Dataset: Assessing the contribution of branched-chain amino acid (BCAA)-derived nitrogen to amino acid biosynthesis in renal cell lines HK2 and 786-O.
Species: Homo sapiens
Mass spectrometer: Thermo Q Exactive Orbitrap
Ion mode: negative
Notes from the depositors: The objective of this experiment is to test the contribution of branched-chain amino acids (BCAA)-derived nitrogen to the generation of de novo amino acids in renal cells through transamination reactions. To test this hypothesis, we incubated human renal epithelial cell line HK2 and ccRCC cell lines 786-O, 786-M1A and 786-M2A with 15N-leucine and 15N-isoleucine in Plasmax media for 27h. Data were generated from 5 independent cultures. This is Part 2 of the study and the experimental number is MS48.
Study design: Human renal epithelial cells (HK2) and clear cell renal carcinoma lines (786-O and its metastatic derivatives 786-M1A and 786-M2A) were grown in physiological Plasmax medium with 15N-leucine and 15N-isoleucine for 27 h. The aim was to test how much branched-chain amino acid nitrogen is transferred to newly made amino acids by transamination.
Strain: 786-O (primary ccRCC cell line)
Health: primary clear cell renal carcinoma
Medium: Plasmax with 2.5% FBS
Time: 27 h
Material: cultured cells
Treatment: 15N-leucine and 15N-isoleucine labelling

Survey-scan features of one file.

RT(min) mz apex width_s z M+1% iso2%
11.66 184.061 5.8e4 13 - - -
11.66 179.082 4.7e4 8 - - -
11.68 125.900 3.4e5 23 - - -
11.68 107.934 3.4e5 72 - - -
11.68 80.917 2.1e5 14 - - -
11.68 273.037 9.2e4 11 - - -
11.68 294.178 7.8e4 56 - - -
11.68 238.108 7.3e4 20 - - -
11.68 116.934 6.0e4 15 - - -
11.70 234.921 1.8e5 20 - - -
11.70 156.066 8.4e4 25 - - -
11.70 311.901 6.5e4 14 - - -
11.70 172.949 6.2e4 8 - - -
11.70 315.927 5.7e4 14 - - -
11.70 270.888 5.3e4 22 - - -
11.70 172.965 5.0e4 17 - - -
11.72 235.953 5.9e5 26 - - -
11.72 118.918 8.9e4 10 - - -
11.72 314.930 7.6e4 18 - - -
11.72 295.919 5.1e4 17 - - -
11.74 313.930 4.7e5 22 - - -
11.74 391.907 6.9e4 17 - - -
11.74 236.952 6.6e4 13 - - -
11.74 173.081 4.9e4 19 - - -
11.76 173.957 8.1e5 11 - - -
11.76 310.901 2.4e5 23 - - -
11.76 78.919 1.7e5 31 - - -
11.76 140.919 1.1e5 20 - - -
11.76 330.860 7.7e4 19 - - -
11.76 332.858 7.1e4 23 - - -
11.76 370.868 5.9e4 18 - - -
11.78 292.891 1.4e5 22 - - -
11.78 154.036 1.1e5 58 - - -
11.78 172.950 7.0e4 14 - - -
11.78 148.991 6.8e4 8 - - -
11.80 146.965 8.6e5 15 - - -
11.80 208.934 7.3e5 5 - - -
11.80 147.042 7.1e5 5 - - -
11.80 84.009 6.6e5 27 - - -
11.80 613.138 5.7e5 10 1 28 -
11.80 217.029 5.5e5 5 - - -
11.80 144.975 4.8e5 166 - - -
11.80 98.967 4.7e5 5 - - -
11.80 117.928 4.4e5 15 - - -
11.80 183.082 4.3e5 6 - - -
11.80 192.911 4.3e5 18 - - -
11.80 88.040 3.7e5 50 - - -
11.80 210.931 3.5e5 5 - - -
11.80 80.011 3.1e5 110 - - -
11.80 196.903 2.8e5 18 - - -
11.80 286.911 2.6e5 5 - - -
11.80 273.882 2.4e5 18 - - -
11.80 122.967 2.3e5 58 - - -
11.80 132.867 2.1e5 5 - - -
11.80 229.011 2.0e5 25 - - -
11.80 114.934 2.0e5 18 - - -
11.80 135.970 2.0e5 13 - - -
11.80 111.020 1.9e5 61 - - -
11.80 145.061 1.9e5 5 - - -
11.80 166.957 1.7e5 24 - - -
11.80 350.859 1.5e5 24 1 29 15
11.80 142.917 1.4e5 18 - - -
11.80 214.048 1.4e5 4 - - -
11.80 143.915 1.4e5 27 - - -
11.80 274.880 1.4e5 13 - - -
11.80 147.049 1.4e5 5 - - -
11.80 118.051 1.3e5 10 - - -
11.80 140.978 1.1e5 52 - - -
11.80 118.926 1.1e5 8 - - -
11.80 118.951 7.7e4 8 - - -
11.80 144.066 4.9e4 9 - - -
11.83 228.931 3.2e5 23 - - -
11.83 288.886 5.6e4 13 - - -
11.85 254.881 1.8e5 24 - - -
11.85 126.905 7.0e4 61 - - -
11.85 101.981 6.4e4 17 - - -
11.87 162.959 2.8e5 55 - - -
11.87 262.906 1.6e5 22 - - -
11.87 94.993 1.6e5 24 - - -
11.87 206.949 7.9e4 24 - - -
11.87 434.842 6.2e4 10 - - -
11.89 76.970 3.0e5 18 - - -
11.89 334.895 2.1e5 16 - - -
11.89 328.878 1.8e5 19 - - -
11.89 294.903 1.6e5 20 - - -
11.89 400.867 1.0e5 16 - - -
11.89 204.912 4.9e4 8 - - -
11.89 310.877 4.7e4 15 - - -
11.91 132.923 1.3e5 56 - - -
11.91 93.019 6.8e4 26 - - -
11.91 94.983 6.8e4 13 - - -
11.91 312.913 6.7e4 22 - - -
11.93 156.942 3.9e5 62 - - -
11.93 188.939 1.5e5 55 - - -
11.93 88.048 7.9e4 58 - - -
11.93 462.933 7.8e4 8 - - -
11.93 222.764 6.1e4 19 - - -
11.95 89.024 7.0e5 6 - - -
11.95 154.996 2.3e5 8 - - -
11.95 222.914 1.7e5 23 - - -
11.95 454.570 8.8e4 9 - - -
11.95 268.923 7.2e4 19 - - -
11.95 262.105 6.1e4 10 - - -
11.95 235.991 5.3e4 9 - - -
11.95 99.020 4.9e4 22 - - -
11.97 217.991 3.4e5 8 - - -
11.97 125.900 2.9e5 23 - - -
12.00 134.894 3.9e5 5 - - -
12.00 78.959 2.7e5 5 - - -
12.00 236.987 2.0e5 10 - - -
12.00 215.936 1.8e5 12 - - -
12.00 261.108 1.4e5 9 - - -
12.00 264.907 6.6e4 5 - - -
12.00 100.004 5.5e4 10 - - -
12.02 289.017 4.4e5 4 - - -
12.02 384.956 3.4e5 9 - - -
12.02 140.011 1.9e5 15 - - -
12.02 224.915 1.2e5 9 - - -
12.04 331.947 4.7e5 5 - - -
12.04 308.991 3.1e5 4 - - -
12.04 232.939 2.5e5 6 - - -
12.04 129.055 2.1e5 136 - - -
12.04 87.008 1.9e5 100 - - -
12.04 145.123 1.7e5 325 - - -
12.04 274.024 1.5e5 6 - - -
12.04 260.891 1.1e5 6 - - -
12.04 314.964 7.5e4 6 - - -
12.06 275.021 4.7e5 6 - - -
12.06 272.946 2.7e5 5 - - -
12.06 308.967 1.6e5 6 - - -
12.06 456.845 9.1e4 9 - - -
12.06 222.063 7.6e4 10 - - -
12.06 264.159 7.1e4 6 - - -
12.06 478.826 6.2e4 5 - - -
12.08 274.871 2.3e5 5 - - -
12.08 172.024 1.8e5 38 - - -
12.08 254.936 1.1e5 5 - - -
12.08 196.928 9.8e4 39 - - -
12.08 554.821 9.0e4 6 - - -
12.08 219.163 8.9e4 18 - - -
12.08 326.988 8.0e4 13 - - -
12.08 182.996 7.6e4 17 - - -
12.08 221.946 6.2e4 11 - - -
12.08 576.803 6.2e4 6 - - -
12.10 152.986 2.9e5 18 - - -
12.10 354.837 1.2e5 11 - - -
12.10 319.036 1.2e5 13 - - -
12.10 238.976 1.2e5 8 - - -
12.10 86.024 8.2e4 9 - - -
12.10 261.149 6.6e4 5 - - -
12.10 111.045 5.0e4 15 - - -
12.12 221.059 7.4e5 13 - - -
12.12 105.936 5.8e5 49 - - -
12.12 95.976 1.2e5 5 - - -
12.12 196.884 1.1e5 13 - - -
12.12 149.060 8.4e4 14 - - -
12.12 156.948 7.2e4 9 - - -
12.12 328.967 7.1e4 6 - - -
12.14 96.977 2.3e5 13 - - -
12.14 352.889 1.3e5 61 - - -
12.14 219.102 5.8e4 27 - - -
12.16 220.899 9.9e4 70 - - -
12.16 185.081 9.1e4 15 - - -
12.16 680.786 7.4e4 8 - - -
12.16 654.761 7.4e4 25 - - -
12.19 259.021 3.6e5 14 - - -
12.19 195.950 1.6e5 27 - - -
12.19 96.964 1.6e5 10 - - -
12.19 234.157 1.4e5 19 - - -
12.19 176.911 1.0e5 19 - - -
12.19 436.826 8.2e4 13 - - -
12.19 194.931 6.5e4 12 - - -
12.19 187.900 5.1e4 32 - - -
12.21 98.973 8.1e5 10 - - -
12.21 176.928 2.5e5 5 - - -
12.21 96.009 2.2e5 623 - - -
12.21 534.803 1.9e5 39 - - -
12.21 189.051 1.4e5 9 - - -
12.21 315.879 1.3e5 8 - - -
12.21 392.857 1.2e5 17 - - -
12.21 356.998 1.2e5 14 - - -
12.21 272.923 1.1e5 17 - - -
12.21 176.950 9.5e4 19 - - -
12.21 572.788 8.7e4 9 - - -
12.21 177.939 7.9e4 20 - - -
12.21 652.754 6.6e4 20 - - -
12.21 178.880 6.2e4 29 - - -
12.23 394.845 5.2e5 18 1 14 -
12.23 125.900 2.6e5 15 - - -
12.23 330.869 2.2e5 28 - - -
12.23 136.949 1.8e5 51 - - -
12.23 474.811 1.6e5 17 - - -
12.23 406.033 7.2e4 13 - - -
12.23 412.868 6.4e4 18 - - -
12.25 198.917 5.5e5 31 - - -
12.25 129.092 5.4e5 88 - - -
12.25 175.946 3.0e5 33 - - -
12.25 454.837 1.6e5 27 - - -
12.25 185.901 1.6e5 12 - - -
12.25 624.799 1.2e5 8 - - -
12.25 374.846 1.2e5 13 - - -
12.25 214.882 1.1e5 14 - - -
12.25 227.201 8.7e4 6 - - -
12.25 94.030 7.8e4 15 - - -
12.27 178.939 4.0e5 26 - - -
12.27 234.913 3.7e5 34 - - -
12.27 445.052 3.6e5 12 - - -
12.27 255.912 2.4e5 19 - - -
12.27 356.861 2.3e5 17 - - -
12.27 308.056 2.2e5 33 - - -
12.27 276.894 1.6e5 14 - - -
12.27 296.868 1.5e5 17 - - -
12.27 632.779 1.3e5 22 - - -
12.27 631.797 1.1e5 9 - - -
12.27 454.812 9.4e4 12 - - -
12.27 330.900 6.9e4 14 - - -
12.29 610.798 4.3e5 26 - - -
12.29 180.951 4.3e5 53 - - -
12.29 232.893 3.2e5 37 - - -
12.29 608.834 2.0e5 34 - - -
12.29 256.909 1.6e5 18 - - -
12.29 194.915 1.4e5 8 - - -
12.29 171.102 9.0e4 10 - - -
12.29 392.903 7.3e4 27 - - -
12.31 510.858 4.5e5 34 - - -
12.31 294.926 3.8e5 32 - - -
12.31 135.945 1.5e5 53 - - -
12.31 586.852 1.4e5 17 - - -
12.31 256.917 1.2e5 17 - - -
12.31 332.890 1.2e5 13 - - -
12.31 156.936 1.1e5 5 - - -
12.31 194.977 9.9e4 9 - - -
12.31 200.942 9.6e4 20 - - -
12.31 706.810 9.0e4 17 - - -
12.31 92.025 7.1e4 13 - - -
12.34 136.962 8.1e5 29 - - -
12.34 84.009 6.8e5 62 - - -
12.34 427.017 4.1e5 33 - - -
12.34 292.916 2.6e5 34 - - -
12.34 432.855 2.1e5 33 - - -
12.34 125.900 2.0e5 15 - - -
12.34 180.899 1.9e5 62 - - -
12.34 212.889 1.1e5 17 - - -
12.34 428.846 1.0e5 23 - - -
12.34 526.823 1.0e5 15 - - -
12.34 237.901 7.5e4 14 - - -
12.34 201.975 7.2e4 15 - - -
12.34 194.927 6.6e4 18 - - -
12.34 534.780 4.7e4 17 - - -
12.36 488.876 3.5e5 28 - - -
12.36 176.928 1.7e5 23 - - -
12.36 241.011 9.2e4 13 - - -
12.36 523.997 8.8e4 19 1 38 -
12.36 316.876 8.3e4 17 - - -
12.36 316.868 6.1e4 14 - - -
12.36 197.898 4.9e4 22 - - -
12.38 266.967 5.6e5 17 - - -
12.38 535.035 1.3e5 10 - - -
12.38 364.943 7.7e4 10 - - -
12.40 194.918 1.8e5 15 - - -
12.40 194.971 1.2e5 6 - - -
12.40 177.091 8.4e4 9 - - -
12.42 96.980 4.2e5 16 - - -
12.42 338.987 1.4e5 9 - - -
12.42 335.101 1.2e5 6 - - -
12.42 96.996 7.4e4 10 - - -
12.42 232.902 6.8e4 19 - - -
12.42 216.915 6.2e4 24 - - -
12.42 193.952 4.9e4 33 - - -
12.44 170.996 5.1e5 90 - - -
12.44 266.957 9.9e4 11 - - -
12.44 293.927 8.8e4 18 - - -
12.44 133.027 5.9e4 5 - - -
12.46 138.019 7.0e5 42 - - -
12.46 282.019 3.3e5 13 - - -
12.46 402.994 3.3e5 9 - - -
12.46 685.005 1.5e5 8 - - -
12.46 221.149 9.9e4 16 - - -
12.46 663.022 7.8e4 7 - - -
12.48 175.035 3.3e5 11 - - -
12.48 146.024 2.6e5 374 - - -
12.48 587.028 2.1e5 10 1 37 -
12.48 97.959 1.5e5 35 - - -
12.48 728.793 1.3e5 27 - - -
12.48 200.985 1.3e5 56 - - -
12.48 176.032 8.8e4 9 - - -
12.48 176.958 8.1e4 9 - - -
12.48 196.940 7.5e4 16 - - -
12.48 346.054 6.7e4 4 - - -
12.48 244.170 6.3e4 10 - - -
12.50 132.030 2.0e5 15 - - -
12.50 107.050 1.5e5 411 - - -
12.50 265.147 9.8e4 12 - - -
12.50 110.975 9.0e4 51 - - -
12.50 94.992 5.9e4 8 - - -
12.50 78.951 5.7e4 5 - - -
12.53 289.032 1.4e5 11 - - -
12.53 169.065 9.3e4 8 - - -
12.53 125.097 8.2e4 27 - - -
12.53 194.996 5.0e4 15 - - -
12.55 98.973 5.7e5 25 - - -
12.55 434.863 2.5e5 65 - - -
12.55 630.817 2.5e5 46 - - -
12.55 194.955 2.2e5 16 - - -
12.55 526.823 8.7e4 20 - - -
12.55 153.071 8.2e4 225 - - -
12.55 450.828 6.3e4 11 - - -
12.55 261.148 5.3e4 6 - - -
12.55 688.770 5.0e4 10 - - -
12.57 315.879 7.1e4 6 - - -
12.57 118.998 6.4e4 8 - - -
12.57 744.758 5.8e4 18 - - -
12.59 103.999 5.4e5 11 - - -
12.59 168.981 5.0e5 13 - - -
12.59 96.943 9.4e4 13 - - -
12.61 138.019 6.0e5 15 - - -
12.61 96.972 4.2e5 11 - - -
12.61 149.009 1.5e5 10 - - -
12.61 403.554 7.6e4 6 - - -
12.61 363.124 7.3e4 16 - - -
12.61 130.087 6.9e4 10 - - -
12.61 145.050 6.2e4 10 - - -
12.61 227.128 4.8e4 15 - - -
12.63 209.029 1.6e5 18 - - -
12.63 98.964 1.5e5 38 - - -
12.63 271.999 1.3e5 10 - - -
12.63 638.798 5.3e4 9 - - -
12.65 532.840 2.8e5 58 - - -
12.65 294.871 1.9e5 52 - - -
12.65 116.071 6.0e4 11 - - -
12.65 93.018 5.4e4 10 - - -
12.65 219.207 4.8e4 6 - - -
12.67 121.029 7.5e5 18 - - -
12.67 98.024 3.0e5 77 - - -
12.67 134.061 2.0e5 293 - - -
12.67 176.889 1.4e5 51 - - -
12.67 116.035 9.5e4 257 - - -
12.67 94.993 8.9e4 13 - - -
12.67 219.163 8.6e4 25 - - -
12.67 536.067 7.1e4 9 - - -
12.67 222.764 7.0e4 16 - - -
12.67 574.795 5.7e4 30 - - -
12.70 125.900 1.8e5 19 - - -
12.70 194.927 1.5e5 21 - - -
12.70 177.091 9.0e4 19 - - -
12.70 319.042 8.6e4 9 - - -
12.70 548.804 7.7e4 20 - - -
12.70 78.956 7.5e4 21 - - -
12.70 114.936 7.3e4 16 - - -
12.70 131.034 7.0e4 9 - - -
12.70 668.763 6.2e4 26 - - -
12.70 99.925 5.3e4 25 - - -
12.70 371.065 5.3e4 30 - - -
12.70 382.549 4.8e4 10 - - -
12.72 425.079 6.6e4 11 - - -
12.72 256.235 6.3e4 18 - - -
12.72 642.788 6.1e4 16 - - -
12.74 98.956 7.4e5 42 - - -
12.74 179.884 2.4e5 68 - - -
12.74 356.988 8.4e4 10 - - -
12.74 172.142 7.3e4 16 - - -
12.74 409.144 6.2e4 15 - - -
12.74 139.975 5.4e4 10 - - -
12.76 259.021 6.0e5 11 1 7 -
12.76 80.965 1.8e5 41 - - -
12.76 239.059 1.1e5 283 - - -
12.76 199.133 7.1e4 9 - - -
12.76 239.128 5.5e4 9 - - -
12.78 356.998 1.9e5 10 - - -
12.78 646.781 6.4e4 8 - - -
12.78 358.947 4.9e4 5 - - -
12.78 641.806 4.8e4 16 - - -
12.80 275.088 2.0e5 9 - - -
12.80 161.045 7.0e4 6 - - -
12.82 198.898 2.6e5 60 - - -
12.82 158.943 1.9e5 188 - - -
12.82 196.866 1.5e5 10 - - -
12.82 276.084 1.1e5 9 - - -
12.84 138.019 6.1e5 5 - - -
12.84 198.892 4.9e5 60 - - -
12.84 303.082 2.3e5 11 - - -
12.84 125.900 1.6e5 11 - - -
12.84 96.976 1.4e5 16 - - -
12.84 196.885 1.4e5 33 - - -
12.84 401.060 1.3e5 10 - - -
12.84 355.837 9.1e4 20 - - -
12.84 402.056 5.4e4 8 - - -
12.84 178.880 5.2e4 16 - - -
12.86 114.936 9.4e4 9 - - -
12.86 304.079 8.3e4 8 - - -
12.86 169.123 5.0e4 10 - - -
12.88 652.799 1.4e5 39 - - -
12.88 196.903 1.3e5 30 - - -
12.88 742.066 8.2e4 13 1 45 -
12.88 207.014 6.8e4 6 - - -
12.88 180.882 6.7e4 16 - - -
12.88 88.004 5.7e4 13 - - -
12.90 138.019 6.1e5 38 - - -
12.90 309.100 7.0e4 15 - - -
12.90 403.990 5.7e4 20 - - -
